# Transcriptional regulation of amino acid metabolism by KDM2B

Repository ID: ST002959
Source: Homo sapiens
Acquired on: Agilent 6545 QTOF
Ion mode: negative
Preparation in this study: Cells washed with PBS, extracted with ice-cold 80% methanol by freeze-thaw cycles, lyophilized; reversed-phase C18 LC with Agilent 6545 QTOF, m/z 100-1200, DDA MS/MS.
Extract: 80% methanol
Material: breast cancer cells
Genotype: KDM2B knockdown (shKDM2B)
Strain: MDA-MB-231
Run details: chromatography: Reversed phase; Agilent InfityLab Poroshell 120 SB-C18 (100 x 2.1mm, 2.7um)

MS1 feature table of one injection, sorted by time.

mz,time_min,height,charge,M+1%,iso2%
292.987,11.81,7.8e4,-,-,-
379.040,11.81,7.6e4,-,-,-
289.008,11.83,8.0e4,-,-,-
193.030,11.83,5.6e4,-,-,-
358.996,11.83,3.0e5,-,-,-
387.026,11.83,2.8e5,-,-,-
383.015,11.83,1.7e5,-,-,-
259.155,11.83,9.1e4,1,14,-
188.951,11.84,1.5e5,-,-,-
505.034,11.84,4.0e4,1,29,-
207.018,11.86,4.4e4,-,-,-
253.108,11.87,1.1e5,1,18,-
278.988,11.88,1.1e5,-,-,-
317.023,11.88,9.4e4,-,-,-
271.156,11.88,4.8e4,-,-,-
519.011,11.89,5.1e4,-,-,-
273.171,11.89,3.7e4,-,-,-
287.013,11.90,1.1e5,-,-,-
403.198,11.90,7.9e4,1,25,-
296.148,11.90,7.7e4,-,-,-
264.137,11.90,7.4e4,-,-,-
193.090,11.90,7.1e4,-,-,-
311.013,11.91,6.1e4,-,-,-
293.004,11.91,5.2e4,-,-,-
541.051,11.91,4.0e4,-,-,-
421.187,11.91,4.0e4,-,-,-
511.024,11.91,3.9e4,-,-,-
359.998,11.91,3.5e4,-,-,-
451.003,11.92,1.0e5,-,-,-
477.038,11.92,9.2e4,-,-,-
408.206,11.92,4.2e4,-,-,-
372.230,11.93,2.2e5,1,21,-
279.127,11.93,1.2e5,-,-,-
587.763,11.93,8.0e4,2,56,-
347.013,11.93,7.3e4,-,-,-
334.141,11.95,2.1e5,1,20,-
182.896,11.95,3.8e4,-,-,-
445.032,11.96,9.3e4,-,-,-
406.997,11.96,7.4e4,-,-,-
343.159,11.96,4.7e4,-,-,-
242.985,11.96,4.2e4,-,-,-
414.152,11.96,3.8e4,-,-,-
361.011,11.96,1.7e5,1,14,-
413.026,11.96,9.1e4,-,-,-
258.171,11.96,8.7e4,-,-,-
435.028,11.96,7.3e4,-,-,-
459.048,11.96,5.5e4,-,-,-
326.989,11.97,2.9e5,1,10,-
164.926,11.97,8.1e4,-,-,-
313.112,11.97,3.4e4,-,-,-
365.024,11.98,1.2e5,-,-,-
303.008,11.98,1.2e5,-,-,-
329.191,11.98,8.1e4,1,19,-
215.128,11.98,7.8e4,-,-,-
273.135,11.98,4.2e4,-,-,-
339.156,12.00,1.3e5,1,15,-
503.214,12.00,1.0e5,1,28,-
186.998,12.00,5.7e4,-,-,-
343.004,12.01,1.8e5,1,9,-
293.151,12.01,1.6e5,-,-,-
312.991,12.01,7.0e4,-,-,-
271.001,12.02,1.2e5,-,-,-
257.989,12.03,4.4e4,-,-,-
371.015,12.04,1.3e5,-,-,-
317.003,12.04,7.5e4,-,-,-
229.009,12.04,3.6e4,-,-,-
392.147,12.04,3.4e4,-,-,-
464.187,12.04,3.4e4,-,-,-
529.014,12.05,3.5e4,-,-,-
335.013,12.06,1.3e5,-,-,-
463.023,12.07,1.1e5,-,-,-
310.995,12.07,5.8e4,-,-,-
251.093,12.08,2.7e5,1,14,-
269.086,12.08,1.9e5,1,16,-
315.008,12.08,8.8e4,1,15,-
526.166,12.08,6.5e4,1,39,-
253.010,12.08,5.3e4,-,-,-
245.176,12.08,3.9e4,-,-,-
283.001,12.09,1.1e5,-,-,-
279.006,12.09,7.1e4,-,-,-
523.024,12.09,5.0e4,-,-,-
207.018,12.10,4.9e4,-,-,-
369.035,12.12,1.6e5,-,-,-
415.022,12.12,1.5e5,-,-,-
431.016,12.13,1.2e5,1,19,-
403.002,12.13,1.0e5,-,-,-
413.025,12.13,8.7e4,-,-,-
295.000,12.13,8.3e4,-,-,-
206.050,12.13,5.1e4,-,-,-
489.039,12.13,5.0e4,-,-,-
259.155,12.14,3.1e5,1,12,-
287.151,12.14,2.3e5,1,16,-
389.005,12.14,1.4e5,-,-,-
397.030,12.14,1.1e5,-,-,-
245.002,12.14,1.1e5,-,-,-
207.046,12.14,5.6e4,-,-,-
491.018,12.14,5.4e4,-,-,-
376.986,12.15,1.6e5,-,-,-
222.085,12.17,5.5e4,-,-,-
399.010,12.18,1.1e5,-,-,-
435.028,12.18,7.8e4,-,-,-
344.997,12.19,9.1e4,-,-,-
551.017,12.19,4.3e4,-,-,-
269.002,12.19,6.1e4,-,-,-
182.987,12.19,3.9e4,-,-,-
250.994,12.20,5.8e4,-,-,-
224.995,12.20,5.4e4,-,-,-
170.832,12.20,4.1e4,-,-,-
447.027,12.22,1.6e5,-,-,-
489.021,12.22,6.2e4,1,15,-
187.097,12.22,3.3e4,-,-,-
162.981,12.22,7.6e4,-,-,-
402.045,12.22,4.6e4,-,-,-
543.029,12.22,3.4e4,-,-,-
561.020,12.22,3.4e4,-,-,-
369.000,12.23,1.7e5,-,-,-
241.145,12.23,9.2e4,-,-,-
533.027,12.23,4.4e4,-,-,-
320.998,12.24,1.7e5,1,11,-
367.020,12.24,1.2e5,-,-,-
272.187,12.24,8.3e4,-,-,-
228.990,12.24,4.4e4,-,-,-
284.996,12.25,1.0e5,-,-,-
332.998,12.25,1.0e5,-,-,-
445.012,12.25,8.7e4,-,-,-
289.008,12.25,7.8e4,-,-,-
362.173,12.27,2.9e5,1,21,-
282.983,12.27,1.6e5,-,-,-
370.961,12.28,2.8e5,-,-,-
182.896,12.28,4.1e4,-,-,-
281.046,12.29,8.7e4,-,-,-
401.006,12.29,1.9e5,-,-,-
328.988,12.29,1.2e5,-,-,-
459.048,12.29,5.6e4,-,-,-
194.030,12.29,3.8e4,-,-,-
333.018,12.31,8.4e4,-,-,-
413.007,12.31,8.3e4,-,-,-
285.171,12.31,5.1e4,-,-,-
206.050,12.31,5.7e4,-,-,-
311.013,12.31,5.4e4,-,-,-
433.012,12.33,1.8e5,-,-,-
244.985,12.33,6.4e4,-,-,-
344.979,12.34,1.5e5,-,-,-
407.016,12.35,8.9e4,-,-,-
273.171,12.35,6.8e4,-,-,-
555.030,12.35,4.0e4,-,-,-
356.999,12.36,2.4e5,-,-,-
399.026,12.36,1.0e5,-,-,-
353.004,12.36,1.6e5,-,-,-
271.156,12.36,1.2e5,1,15,-
207.046,12.36,5.3e4,-,-,-
489.038,12.36,5.1e4,-,-,-
238.037,12.36,3.4e4,-,-,-
280.984,12.38,1.5e5,1,8,-
331.047,12.38,7.3e4,-,-,-
411.047,12.38,7.2e4,-,-,-
160.976,12.38,5.4e4,-,-,-
182.987,12.38,3.5e4,-,-,-
416.061,12.38,3.4e4,-,-,-
370.995,12.40,1.3e5,-,-,-
445.012,12.40,8.9e4,-,-,-
313.011,12.40,6.9e4,-,-,-
549.001,12.40,3.4e4,-,-,-
401.088,12.40,2.8e5,1,22,-
268.985,12.41,1.1e5,-,-,-
279.053,12.41,7.2e4,-,-,-
245.002,12.41,7.1e4,-,-,-
406.021,12.41,4.7e4,-,-,-
369.035,12.43,1.6e5,-,-,-
403.002,12.43,1.1e5,-,-,-
399.026,12.43,9.4e4,-,-,-
491.017,12.43,4.8e4,-,-,-
565.033,12.43,4.0e4,-,-,-
288.992,12.44,8.7e4,-,-,-
193.030,12.44,6.9e4,-,-,-
533.007,12.44,4.4e4,-,-,-
251.054,12.45,5.8e4,-,-,-
281.143,12.46,8.5e4,-,-,-
240.990,12.48,1.6e5,-,-,-
213.149,12.48,6.9e4,-,-,-
371.015,12.50,1.2e5,-,-,-
399.009,12.50,1.0e5,-,-,-
238.072,12.50,7.2e4,-,-,-
299.012,12.50,5.9e4,-,-,-
287.151,12.50,4.6e4,-,-,-
537.038,12.50,4.5e4,-,-,-
252.990,12.50,3.4e4,-,-,-
473.192,12.51,1.6e5,1,34,-
329.004,12.51,9.0e4,-,-,-
331.047,12.51,6.8e4,-,-,-
251.096,12.52,3.1e5,-,-,-
453.016,12.52,1.8e5,1,13,-
368.999,12.52,1.4e5,-,-,-
493.013,12.52,6.4e4,-,-,-
275.058,12.53,3.2e5,-,-,-
351.157,12.53,9.3e4,1,22,-
509.044,12.53,6.2e4,-,-,-
269.002,12.53,5.2e4,-,-,-
541.015,12.53,5.1e4,-,-,-
305.151,12.53,4.6e4,-,-,-
269.139,12.55,1.1e5,1,17,-
279.006,12.55,6.6e4,-,-,-
311.132,12.55,5.3e4,-,-,-
491.017,12.55,5.0e4,-,-,-
199.133,12.56,9.1e4,1,21,-
265.032,12.56,8.0e4,-,-,-
309.102,12.56,4.0e4,-,-,-
297.135,12.57,5.4e4,1,23,-
231.160,12.57,3.9e4,-,-,-
360.994,12.58,1.9e5,-,-,-
186.998,12.58,7.0e4,-,-,-
206.050,12.58,5.7e4,-,-,-
243.006,12.58,4.5e4,-,-,-
379.001,12.59,1.7e5,-,-,-
417.214,12.59,1.4e5,1,17,-
403.002,12.59,1.2e5,-,-,-
393.018,12.59,1.1e5,1,13,-
543.011,12.59,4.3e4,-,-,-
346.995,12.60,1.6e5,-,-,-
281.046,12.60,9.1e4,-,-,-
289.008,12.60,8.4e4,-,-,-
401.005,12.61,1.6e5,-,-,-
369.035,12.61,1.6e5,1,15,-
365.005,12.61,9.5e4,-,-,-
490.997,12.61,5.4e4,-,-,-
569.007,12.61,3.4e4,-,-,-
338.989,12.63,1.8e5,-,-,-
320.999,12.63,1.4e5,-,-,-
205.932,12.63,5.4e4,-,-,-
229.009,12.63,3.6e4,-,-,-
399.026,12.64,1.2e5,-,-,-
288.992,12.64,8.1e4,-,-,-
459.028,12.64,6.7e4,-,-,-
523.024,12.64,5.6e4,1,20,-
347.244,12.64,5.0e4,-,-,-
521.044,12.64,4.5e4,1,28,-
286.202,12.64,3.8e4,-,-,-
437.023,12.65,2.9e5,1,15,-
429.036,12.65,1.2e5,1,20,-
332.998,12.65,1.1e5,-,-,-
406.997,12.65,1.1e5,-,-,-
464.187,12.65,8.7e4,1,24,-
280.984,12.65,7.3e4,-,-,-
310.995,12.65,5.7e4,-,-,-
543.047,12.65,4.7e4,-,-,-
573.020,12.65,4.6e4,-,-,-
187.043,12.65,4.1e4,-,-,-
312.991,12.66,9.1e4,-,-,-
244.985,12.66,6.6e4,-,-,-
201.113,12.66,6.2e4,-,-,-
374.990,12.69,1.6e5,-,-,-
180.899,12.69,1.2e5,-,-,-
259.155,12.69,7.2e4,-,-,-
871.496,12.69,6.1e4,1,59,48
252.990,12.69,3.7e4,-,-,-
182.987,12.69,3.6e4,-,-,-
403.021,12.70,1.2e5,-,-,-
533.007,12.70,6.4e4,-,-,-
493.049,12.70,6.4e4,-,-,-
420.036,12.70,3.3e4,-,-,-
160.976,12.71,4.7e4,-,-,-
370.995,12.72,1.1e5,-,-,-
403.234,12.72,3.7e4,-,-,-
267.124,12.72,3.5e4,-,-,-
227.128,12.72,3.4e4,-,-,-
303.182,12.73,4.4e4,-,-,-
272.187,12.75,7.9e4,-,-,-
303.008,12.75,7.4e4,-,-,-
245.002,12.75,5.2e4,-,-,-
298.994,12.75,1.2e5,-,-,-
331.001,12.75,9.0e4,-,-,-
555.029,12.75,5.6e4,-,-,-
549.001,12.75,3.9e4,-,-,-
209.154,12.77,8.7e4,1,18,-
206.017,12.77,6.4e4,-,-,-
244.002,12.77,4.4e4,-,-,-
299.150,12.77,4.0e4,-,-,-
297.147,12.78,5.9e4,-,-,-
533.044,12.78,5.8e4,-,-,-
189.931,12.78,5.7e4,-,-,-
356.999,12.80,1.4e5,-,-,-
285.171,12.81,4.5e4,-,-,-
253.010,12.81,3.5e4,-,-,-
363.008,12.83,8.5e4,-,-,-
199.016,12.83,5.0e4,-,-,-
397.011,12.84,9.9e4,-,-,-
327.007,12.84,7.1e4,-,-,-
521.044,12.84,5.0e4,-,-,-
597.039,12.84,3.8e4,-,-,-
385.012,12.85,1.4e5,-,-,-
303.057,12.85,8.1e4,-,-,-
399.203,12.86,8.0e4,1,26,-
506.179,12.86,4.1e4,-,-,-
287.150,12.86,3.9e4,-,-,-
465.018,12.87,2.1e5,-,-,-
408.992,12.87,2.0e5,-,-,-
403.002,12.87,1.6e5,-,-,-
481.013,12.87,1.3e5,1,11,-
399.009,12.87,1.1e5,-,-,-
407.015,12.87,1.0e5,-,-,-
342.102,12.87,6.2e4,-,-,-
498.171,12.87,5.8e4,1,39,-
392.005,12.87,4.2e4,-,-,-
452.042,12.87,3.6e4,-,-,-
485.360,12.88,1.7e5,1,34,-
300.135,12.88,8.1e4,-,-,-
348.201,12.88,8.0e4,-,-,-
288.182,12.88,8.0e4,-,-,-
289.008,12.88,6.7e4,-,-,-
193.030,12.88,6.6e4,-,-,-
372.134,12.88,6.4e4,-,-,-
197.807,12.88,5.6e4,-,-,-
340.153,12.88,5.0e4,-,-,-
195.810,12.88,4.9e4,-,-,-
601.014,12.88,4.2e4,-,-,-
264.158,12.88,3.8e4,-,-,-
225.149,12.88,3.7e4,-,-,-
182.987,12.88,3.4e4,-,-,-
623.017,12.88,3.4e4,-,-,-
199.804,12.88,3.3e4,-,-,-
388.107,12.89,1.3e5,-,-,-
361.010,12.90,1.3e5,1,11,-
244.985,12.90,6.8e4,-,-,-
161.044,12.90,5.1e4,-,-,-
182.896,12.90,3.9e4,-,-,-
229.009,12.91,4.0e4,-,-,-
257.176,12.92,5.0e4,-,-,-
495.028,12.93,1.1e5,-,-,-
395.015,12.93,9.7e4,-,-,-
317.003,12.93,9.4e4,-,-,-
427.021,12.93,9.4e4,-,-,-
493.049,12.93,8.1e4,1,19,-
573.059,12.93,4.4e4,-,-,-
583.024,12.93,4.2e4,-,-,-
419.033,12.94,2.2e5,-,-,-
347.197,12.94,1.2e5,-,-,-
445.012,12.94,1.1e5,1,17,-
251.054,12.94,8.3e4,-,-,-
533.043,12.94,7.4e4,-,-,-
311.013,12.94,4.8e4,-,-,-
197.003,12.94,3.4e4,-,-,-
302.987,12.95,8.1e4,-,-,-
228.990,12.95,4.3e4,-,-,-
242.943,12.95,3.5e4,-,-,-
477.038,12.97,8.4e4,-,-,-
541.051,12.97,6.1e4,-,-,-
555.010,12.97,3.8e4,-,-,-
120.044,12.97,3.8e4,-,-,-
871.496,12.98,2.5e5,1,42,40
440.999,12.98,2.3e5,-,-,-
193.099,12.98,1.8e5,-,-,-
417.018,12.98,1.5e5,-,-,-
425.007,12.98,9.7e4,-,-,-
318.068,12.98,8.8e4,-,-,-
160.976,12.98,5.6e4,-,-,-
283.192,12.98,4.0e4,-,-,-
493.013,12.99,8.0e4,-,-,-
549.000,12.99,5.5e4,-,-,-
309.171,12.99,5.3e4,-,-,-
269.002,12.99,4.7e4,-,-,-
357.175,12.99,4.4e4,-,-,-
287.186,12.99,4.0e4,-,-,-
292.049,13.00,6.4e4,-,-,-
201.113,13.00,4.1e4,-,-,-
315.008,13.01,7.7e4,-,-,-
252.990,13.02,6.4e4,-,-,-
531.246,13.02,4.3e4,-,-,-
301.166,13.03,1.4e5,1,15,-
198.936,13.03,4.6e4,-,-,-
647.037,13.03,3.5e4,-,-,-
259.192,13.05,4.3e4,-,-,-
273.171,13.06,1.9e5,1,16,-
299.187,13.06,8.7e4,-,-,-
338.989,13.06,1.4e5,1,9,-
344.997,13.07,9.7e4,-,-,-
304.213,13.07,5.5e4,-,-,-
325.009,13.09,1.3e5,-,-,-
313.148,13.09,6.7e4,1,20,-
182.988,13.09,3.5e4,-,-,-
318.146,13.10,1.7e5,-,-,-
458.991,13.10,1.0e5,-,-,-
223.134,13.10,6.9e4,-,-,-
524.243,13.10,4.2e4,-,-,-
442.002,13.10,3.6e4,-,-,-
253.010,13.10,3.4e4,-,-,-
431.033,13.10,1.2e5,-,-,-
461.044,13.10,9.6e4,-,-,-
381.018,13.10,8.8e4,-,-,-
189.931,13.10,5.2e4,-,-,-
511.040,13.12,1.2e5,-,-,-
363.007,13.12,9.7e4,-,-,-
587.036,13.13,4.3e4,-,-,-
224.995,13.14,4.4e4,-,-,-
322.994,13.15,1.5e5,-,-,-
245.002,13.15,7.9e4,-,-,-
293.045,13.15,5.1e4,-,-,-
605.027,13.15,4.6e4,-,-,-
182.896,13.15,4.5e4,-,-,-
196.984,13.15,3.6e4,-,-,-
368.998,13.16,1.1e5,-,-,-
